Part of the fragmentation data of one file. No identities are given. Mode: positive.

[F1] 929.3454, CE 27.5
249.1021 [34]
251.1179 [37]
263.1179 [100]
264.1255 [15]
265.1333 [24]
277.0976 [17]
278.1047 [13]
279.1129 [52]
291.1127 [29]
292.1206 [16]
309.1231 [39]
311.1389 [21]
323.1388 [35]
337.1178 [15]
369.1448 [44]
453.1658 [14]
477.1661 [21]
481.1606 [16]
495.1764 [35]
513.1870 [33]
598.2185 [17]
618.2446 [34]
622.2388 [17]
636.2558 [39]
652.2502 [17]
654.2657 [41]
667.2136 [28]
739.2971 [18]

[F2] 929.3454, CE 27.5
249.1023 [31]
251.1178 [32]
263.1179 [100]
264.1257 [14]
265.1339 [23]
277.0973 [19]
279.1128 [53]
291.1127 [29]
292.1207 [17]
309.1234 [38]
311.1389 [23]
319.1073 [14]
323.1390 [36]
337.1184 [15]
369.1453 [46]
453.1656 [15]
477.1653 [21]
481.1601 [18]
495.1764 [33]
513.1867 [33]
598.2204 [16]
618.2446 [33]
622.2382 [18]
636.2563 [39]
652.2500 [18]
654.2659 [39]
667.2132 [26]
739.2973 [17]

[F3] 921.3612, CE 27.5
87.0672 [4]
89.0392 [2]
117.0338 [5]
119.0858 [5]
127.0391 [2]
133.1013 [3]
143.0564 [100]
145.0284 [15]
149.0600 [2]
175.1482 [8]
177.0547 [24]
305.1090 [3]
373.0988 [3]
433.1199 [2]
517.1414 [3]
533.1288 [2]
569.1498 [6]
711.1982 [6]
921.3603 [3]

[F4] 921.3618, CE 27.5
69.0343 [2]
87.0672 [3]
89.0392 [2]
109.0289 [2]
117.0338 [6]
127.0393 [2]
143.0565 [100]
145.0285 [17]
149.0598 [2]
177.0548 [33]
305.1091 [4]
373.0993 [4]
517.1414 [2]
533.1299 [3]
551.1396 [3]
569.1503 [12]
711.1984 [5]
921.3605 [6]

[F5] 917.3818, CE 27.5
207.0652 [15]
225.1019 [16]
237.1024 [16]
239.1179 [25]
249.1022 [15]
250.1097 [19]
251.1180 [53]
253.1336 [18]
263.1180 [35]
265.1337 [60]
279.1129 [42]
293.1281 [26]
309.1234 [15]
311.1390 [40]
371.1607 [21]
455.1816 [17]
513.1868 [14]
515.2023 [31]
586.2191 [24]
600.2341 [42]
604.2286 [18]
618.2446 [47]
619.2518 [23]
636.2551 [100]
655.2503 [25]
723.3024 [22]
741.3122 [26]
776.3019 [27]

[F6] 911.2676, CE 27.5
87.0671 [3]
91.0548 [2]
109.0287 [2]
127.0392 [2]
141.0407 [2]
143.0564 [100]
185.0671 [4]
499.1307 [6]
517.1415 [5]
535.1519 [12]
667.1938 [2]

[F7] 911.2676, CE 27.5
87.0671 [3]
91.0548 [4]
127.0392 [2]
141.0408 [2]
143.0564 [100]
167.0566 [2]
185.0670 [3]
499.1306 [5]
517.1415 [3]
535.1520 [10]
667.1947 [2]

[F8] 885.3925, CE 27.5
91.0548 [76]
122.0605 [17]
175.0394 [16]
207.0654 [32]
225.1021 [22]
237.1028 [16]
239.1177 [19]
251.1180 [46]
253.1339 [17]
263.1177 [23]
265.1338 [49]
279.1129 [28]
287.0550 [54]
293.1286 [26]
311.1392 [36]
371.1607 [20]
515.2034 [30]
534.2234 [16]
586.2195 [18]
600.2346 [42]
604.2279 [18]
618.2448 [52]
619.2520 [22]
623.2601 [22]
636.2552 [100]
723.3035 [28]
741.3125 [32]
744.3121 [37]

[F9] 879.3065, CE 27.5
119.0494 [2]
147.0441 [2]
153.0183 [5]
175.0390 [4]
207.0652 [11]
287.0549 [100]
369.1180 [6]

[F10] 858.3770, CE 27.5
70.0659 [100]
86.0971 [9]
143.0566 [7]
229.1548 [40]
235.0757 [10]
247.0761 [7]
273.0918 [5]
303.0667 [5]
327.0640 [5]
329.0804 [7]
335.0922 [5]
344.0920 [5]
345.0754 [17]
357.0754 [9]
372.0869 [15]
375.0869 [7]
390.0973 [19]
408.1075 [6]
420.1088 [11]
438.1182 [8]
485.1708 [6]
513.1663 [11]
553.1846 [5]
558.1874 [8]
576.1974 [19]
666.2658 [6]
684.2764 [18]
840.3665 [6]

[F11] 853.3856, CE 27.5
143.0565 [19]
225.1026 [18]
237.1022 [18]
239.1180 [23]
250.1098 [19]
251.1179 [57]
253.1335 [19]
263.1179 [32]
265.1339 [59]
279.1128 [40]
293.1285 [29]
309.1239 [16]
311.1388 [41]
371.1605 [19]
483.1763 [17]
513.1877 [17]
515.2025 [32]
586.2180 [24]
591.2547 [25]
600.2341 [38]
604.2289 [17]
618.2444 [56]
619.2526 [23]
636.2551 [100]
680.2816 [26]
712.3083 [34]
723.3021 [24]
741.3132 [33]

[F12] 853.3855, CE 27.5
122.0603 [19]
225.1019 [23]
237.1024 [19]
239.1178 [23]
249.1022 [20]
250.1096 [20]
251.1178 [62]
253.1338 [22]
263.1180 [36]
265.1337 [71]
279.1127 [41]
293.1282 [35]
309.1237 [18]
311.1388 [46]
371.1604 [22]
483.1774 [17]
515.2030 [34]
534.2216 [18]
586.2186 [24]
591.2542 [28]
600.2347 [38]
618.2448 [49]
619.2515 [26]
636.2549 [100]
680.2817 [26]
712.3072 [45]
723.3020 [25]
741.3130 [33]

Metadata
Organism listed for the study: Wisteria sinensis
Instrument: Q Exactive
Data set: Reference metabolome of Wisteria sinensis, several tissues, redundant spectra removed
